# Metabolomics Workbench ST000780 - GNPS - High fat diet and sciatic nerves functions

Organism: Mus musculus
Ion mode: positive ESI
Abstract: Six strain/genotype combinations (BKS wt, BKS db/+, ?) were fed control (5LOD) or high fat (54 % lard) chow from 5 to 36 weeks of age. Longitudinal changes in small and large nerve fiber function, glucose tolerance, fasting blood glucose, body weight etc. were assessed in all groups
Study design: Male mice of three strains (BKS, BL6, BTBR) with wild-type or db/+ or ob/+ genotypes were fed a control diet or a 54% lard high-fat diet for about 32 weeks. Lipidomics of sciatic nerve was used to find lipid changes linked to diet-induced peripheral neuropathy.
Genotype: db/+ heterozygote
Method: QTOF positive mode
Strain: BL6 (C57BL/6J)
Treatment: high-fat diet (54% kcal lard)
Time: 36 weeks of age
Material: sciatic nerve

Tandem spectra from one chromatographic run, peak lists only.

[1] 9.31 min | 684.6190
684.611 100
383.315 51
411.345 29
579.531 24
607.564 10
341.303 9
551.502 8
667.576 6
267.269 2
680.603 1

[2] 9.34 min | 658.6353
640.624 100
658.644 51
360.352 14

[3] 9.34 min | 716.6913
716.689 100
59.063 35
339.290 8
575.497 5
378.274 3
661.622 3
601.512 3
397.369 2
661.596 2
609.254 1
184.072 1
412.346 1
459.341 1
434.343 1
281.291 1
409.335 1

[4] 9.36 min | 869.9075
866.657 100
184.074 69
844.675 68
867.657 25
810.604 23
577.506 17
845.687 16
834.752 15
551.487 14
835.619 14
686.607 14
711.626 13
807.582 13
845.663 10
613.482 10
578.513 10
675.594 9
579.521 7
575.501 7
865.706 7
580.539 7
866.719 7
683.578 7
847.669 7
587.508 6
217.017 6
185.079 6
852.769 6

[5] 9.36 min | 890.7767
890.772 100
855.738 78
591.496 31
601.515 29
573.485 27
603.532 27
575.499 23
577.514 22
599.502 16
873.745 13
617.506 13
593.504 7
837.731 6
590.483 4
592.501 4
261.222 4
576.507 4
616.500 4
619.514 3
589.484 2
339.288 2

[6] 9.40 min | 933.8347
875.713 100
874.710 15
59.063 8
184.074 6
894.685 5
895.694 4
898.766 3
185.077 2

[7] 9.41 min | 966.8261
948.813 100
966.820 63
195.036 24
548.535 19
264.268 10
530.526 7
196.041 4
603.536 4
931.748 4
931.791 3
532.549 2
566.550 2
649.521 2

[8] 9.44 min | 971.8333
872.706 100
971.829 38
911.654 6
184.074 5

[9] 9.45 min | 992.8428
974.831 100
992.841 60
548.538 17
264.268 9
530.528 6
566.546 3
427.306 3
574.554 2

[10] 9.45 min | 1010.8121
992.841 100
592.562 20
574.552 13
549.485 11
313.272 9
610.573 6
264.268 5
401.290 5
584.554 5
816.652 5
575.504 4
975.837 4
620.593 4
311.258 4
427.302 4
612.584 3
562.553 3
576.568 3
816.696 3
602.589 2
566.548 2
239.237 2
383.276 2
638.602 2

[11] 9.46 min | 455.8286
321.209 100
455.830 28
407.318 17
339.219 9
163.017 3
320.204 2
445.271 2
124.999 2

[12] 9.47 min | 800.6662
800.665 100
782.646 30
782.731 15
620.595 10
602.587 9
599.499 8
503.412 8
264.268 7
659.590 7
573.483 6
629.548 6
638.618 4
502.500 4
783.636 4
601.515 3
529.417 3
587.504 3
184.074 2
505.421 2
533.460 2
262.253 2
547.479 2
515.408 2
685.604 2
575.498 2
740.466 2
571.478 2
501.398 1

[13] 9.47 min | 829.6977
829.697 100
59.063 12
811.676 10
184.074 5
649.626 3
631.616 3
688.633 2
812.643 1
602.518 1
812.684 1
794.673 1
264.267 1
648.626 1
531.412 1
619.616 1
827.022 1
827.074 1

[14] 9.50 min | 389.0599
195.037 100
116.968 30
371.056 19
134.979 4

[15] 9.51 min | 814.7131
517.424 100
599.502 89
797.655 66
519.440 44
597.486 35
573.485 29
197.082 22
543.440 17
184.074 16
571.470 15
601.515 12
515.406 12
337.274 11
779.640 11
198.085 10
545.455 9
575.502 5
263.238 5
261.222 4
796.683 4
625.518 4
491.410 4
547.469 4
812.072 3
163.148 3
311.258 3
149.132 2
199.086 2

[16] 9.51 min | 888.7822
184.074 100
871.734 91
615.498 79
589.482 56
575.503 51
601.519 36
577.516 34
591.497 27
185.077 26
573.487 19
617.513 19
853.726 16
872.705 15
873.713 14
886.716 12
703.660 9
277.218 9
603.534 8
885.874 8
599.506 8
186.078 8
571.473 5
597.488 5

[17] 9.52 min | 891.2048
591.499 100
872.706 87
873.711 81
886.723 71
617.509 68
887.723 61
891.200 50
577.516 47
603.533 43
575.501 42
184.074 33
619.529 29
593.509 21
592.504 19
618.512 11
595.467 11
589.481 10
601.517 10
604.536 10
835.612 9
578.523 9
573.483 8
615.490 8
836.628 7
590.463 7
576.497 7
861.164 7
888.726 7

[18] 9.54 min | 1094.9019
1094.912 100
1076.882 29
1077.895 11
1018.861 7
900.731 7
628.602 5
394.405 4
395.408 3
610.591 2
899.728 2
264.269 2
585.522 2
586.529 1
574.561 1
592.570 1
392.388 1
646.608 1
195.036 1
813.656 1
603.538 1
59.063 1
1029.849 1
393.395 1

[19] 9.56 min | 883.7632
872.706 100
184.073 15
873.714 12
835.616 12
711.624 8
601.515 3
865.763 3
689.643 2

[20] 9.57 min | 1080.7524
886.721 100
1045.877 85
1063.886 46
1080.746 32
184.073 5
627.589 3
619.579 2
601.573 2

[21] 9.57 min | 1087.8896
1069.875 100
1087.881 87
621.598 11
1070.896 11
1052.874 9
603.590 8
620.595 8
893.715 7
602.583 5
639.605 3
264.270 2

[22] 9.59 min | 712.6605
439.379 100
411.346 56
677.631 44
579.531 43
551.503 27
467.408 21
523.470 20
412.380 13
607.564 13
495.437 13
695.630 7
340.290 6
413.377 6
339.291 5
411.410 4
341.301 4
239.234 3
341.289 3
565.539 3
441.417 2
327.286 2

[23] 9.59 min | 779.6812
779.678 100
744.619 13
59.064 12
575.498 4
474.330 4
762.634 3
491.412 3
493.420 3
221.047 2
467.406 2
465.396 2
547.479 2
777.183 2
473.332 1
726.625 1
462.296 1
578.508 1
222.049 1
552.499 1
592.517 1
519.452 1
664.649 1
481.416 1
732.589 1
743.620 1
482.411 1
606.552 1
577.518 1

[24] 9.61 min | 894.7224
577.517 100
835.616 75
603.531 60
711.623 47
859.766 29
877.778 19
689.641 13
575.500 7
549.486 6
146.982 5
184.074 5
605.542 4
465.357 4
621.537 4
579.531 3

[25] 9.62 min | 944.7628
886.723 100
944.768 78
909.792 13
184.074 8
599.498 4
601.516 4
627.539 3
894.681 3
603.535 3
491.372 3
711.626 2
195.036 2
629.549 2

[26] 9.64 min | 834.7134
575.501 100
834.709 58
603.532 35
577.517 11
817.684 4
561.445 4

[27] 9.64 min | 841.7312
600.504 100
824.680 82
574.488 75
544.443 72
602.521 49
543.438 42
599.500 42
573.483 34
570.457 33
546.456 29
598.489 28
520.442 24
601.516 19
519.437 16
569.454 15
545.453 14
542.430 13
806.671 12
337.273 11
572.470 10
597.484 10
541.422 8
338.276 7
624.509 7
184.073 6
596.473 6
548.469 5
571.469 5

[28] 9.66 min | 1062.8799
1044.875 100
1062.879 94
602.588 11
620.594 8
618.580 5
600.569 5
264.269 2

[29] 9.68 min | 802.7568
601.516 100
784.750 70
505.422 40
503.406 35
575.501 30
573.486 30
661.611 17
264.268 15
531.438 13
587.502 13
785.662 12
502.497 11
561.487 10
517.424 9
184.074 8
603.534 8
687.625 7
529.425 6
547.468 6
339.290 5
589.516 5
493.421 4
545.451 4
491.406 4
519.439 4
507.437 4
366.371 4
543.443 3

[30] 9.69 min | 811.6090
729.632 100
793.671 54
184.073 54
631.622 19
752.527 6
264.270 6
265.268 5
630.620 4
613.602 4
752.593 3
649.615 3

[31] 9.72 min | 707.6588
689.638 100
425.400 71
339.292 49
184.075 28
707.660 24
690.658 9
351.366 7
602.520 5
185.076 4
689.716 3
369.372 3
424.075 3
421.362 3
293.303 2

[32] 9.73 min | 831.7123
831.711 100
59.064 18
690.644 12
814.667 2
184.074 2
829.053 1
604.532 1
394.405 1
795.651 1
339.291 1
395.407 1
602.513 1
534.458 1
576.499 1
578.520 1
689.650 1

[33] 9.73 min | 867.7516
600.506 100
570.459 52
599.502 46
850.698 44
569.456 27
546.458 13
572.473 13
598.489 9
548.475 9
545.456 8
602.521 8
571.469 6
832.689 6
596.473 6
547.472 5
337.276 4
594.514 4
597.486 4
568.445 4
574.487 4
624.506 4
601.516 3
233.190 3
864.946 3
338.279 3
595.474 2
263.239 2
622.491 2

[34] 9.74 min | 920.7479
603.534 100
920.757 83
885.787 32
601.516 20
575.503 17
605.548 14
903.795 14
775.664 8
621.537 6
491.370 6
467.372 6
735.631 5
757.632 5
764.640 5
501.394 4
493.386 3
465.358 3
577.519 2
619.527 2
503.411 2
477.393 2
651.544 2
867.774 2

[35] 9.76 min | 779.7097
480.410 100
576.505 92
482.426 83
506.427 82
479.406 60
590.519 55
604.537 49
562.488 48
481.423 48
505.420 40
508.440 40
520.441 36
494.429 34
575.500 28
519.438 26
507.440 22
744.622 21
534.455 19
561.484 18
492.410 18
493.423 17
589.523 15
603.532 15
524.476 14
578.517 14
548.476 14
762.661 11
533.453 11

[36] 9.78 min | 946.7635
946.765 100
601.516 26
491.371 16
493.387 12
801.682 12
790.651 9
783.642 9
761.650 8
503.406 7
501.392 6
911.804 5
603.530 4
505.425 4
888.725 4
629.548 4
599.501 4
789.646 3
677.554 3
800.674 3
600.509 3
262.228 2
465.392 2
533.417 2
507.367 2
746.625 2
339.288 2
631.563 2
617.509 2

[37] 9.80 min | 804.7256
507.439 100
505.424 65
601.516 56
533.455 53
549.485 46
519.438 43
587.500 42
573.484 28
561.486 21
547.470 20
559.468 20
787.676 18
531.436 15
545.454 13
689.638 11
589.514 11
575.501 8
603.535 6
521.456 5
522.525 4
263.236 4
615.532 4
535.475 4
221.190 4
769.673 4
491.408 3
339.288 3
311.259 3

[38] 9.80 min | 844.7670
827.698 100
547.463 94
546.458 78
573.479 76
572.474 54
548.473 52
549.477 52
599.495 51
601.509 47
575.493 39
545.453 34
598.489 33
574.489 32
600.505 32
184.074 30
603.523 18
571.469 17
809.689 14
602.521 12
544.441 9
597.484 8
842.009 7
261.222 5
263.235 5
337.273 5
262.225 4
338.277 4
577.509 3

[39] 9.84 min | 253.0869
195.037 100
116.969 80
59.063 43
253.091 9
134.979 7
114.953 3
88.938 3
152.990 3

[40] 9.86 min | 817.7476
576.505 100
602.519 78
550.490 68
520.442 57
518.427 54
575.501 43
544.442 42
604.535 42
800.680 39
519.438 34
549.484 33
546.456 31
517.422 29
601.517 25
574.487 24
543.439 20
578.521 18
184.074 17
572.469 17
603.530 15
600.506 14
548.473 14
545.452 12
573.486 10
522.459 9
496.444 9
782.668 8
547.471 7

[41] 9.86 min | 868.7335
851.704 100
571.466 94
597.481 91
573.482 86
868.729 79
599.497 62
833.697 23
569.454 23
261.221 17
601.515 16
337.273 11
595.468 10
263.237 9
865.949 9
317.247 7
311.258 7
575.499 7
243.211 5
523.449 4
237.221 4
335.258 4
235.205 3
135.118 3
245.226 3
497.434 3
121.102 3
615.494 3
545.452 3

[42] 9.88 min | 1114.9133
1114.910 100
1096.907 87
630.615 12
648.625 11
264.268 3
793.677 2
632.630 2
1097.897 2
237.082 2

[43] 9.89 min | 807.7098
807.713 100
59.063 11
575.502 8
521.453 7
547.468 7
519.438 7
603.531 7
493.422 6
495.441 6
549.488 3
577.514 3
184.075 2
605.546 2
507.438 1
576.505 1
606.542 1
789.769 1
506.425 1
509.442 1
604.548 1
578.513 1
548.462 1
790.652 1
789.801 1
551.501 1
805.141 1
534.422 1
790.702 1

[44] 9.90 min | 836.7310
577.518 100
836.727 76
605.547 15
819.706 3
551.501 3
563.466 3

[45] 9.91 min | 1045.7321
195.037 100
1045.730 40
116.970 5
1042.378 3

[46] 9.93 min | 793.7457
576.504 100
520.442 91
496.442 73
548.474 61
494.427 60
519.439 55
522.458 50
495.440 49
575.500 42
604.535 41
493.424 39
578.519 33
547.470 28
521.454 25
550.489 21
577.516 12
603.531 11
549.486 10
776.679 9
492.412 7
263.237 5
791.162 5
491.406 4
264.240 3
524.473 3
313.274 2
183.175 2

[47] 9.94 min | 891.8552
618.511 100
874.750 91
578.523 91
604.538 53
576.500 47
592.498 44
617.509 39
577.514 38
874.718 35
603.534 31
591.493 29
575.503 25
605.531 23
874.674 21
856.746 21
574.486 20
88.076 15
831.709 15
602.518 14
184.075 11
89.082 10
689.655 10
592.464 9
631.555 9
823.674 8
601.514 8
521.443 8
706.662 8

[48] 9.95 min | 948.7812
948.779 100
493.386 17
603.531 17
601.517 14
803.696 9
503.406 9
491.370 7
507.364 5
509.380 5
785.661 4
505.421 4
761.644 4
792.667 3
763.666 3
465.391 3
790.654 2
617.509 2
533.414 2
802.686 2
602.518 2
339.290 2
631.561 2
463.379 2
449.362 2
504.414 2
461.360 1
771.606 1
772.644 1

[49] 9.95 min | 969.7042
195.036 100
624.500 8
648.509 6
623.499 5
116.969 4
952.758 4
952.722 2
647.495 2

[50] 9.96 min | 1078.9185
1060.903 100
1078.917 31
616.598 13
634.609 12
264.268 4
618.611 2

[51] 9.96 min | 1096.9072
1096.898 100
1061.906 13
902.742 11
1079.920 6
901.740 2
617.603 1
635.613 1
184.074 1
634.605 1
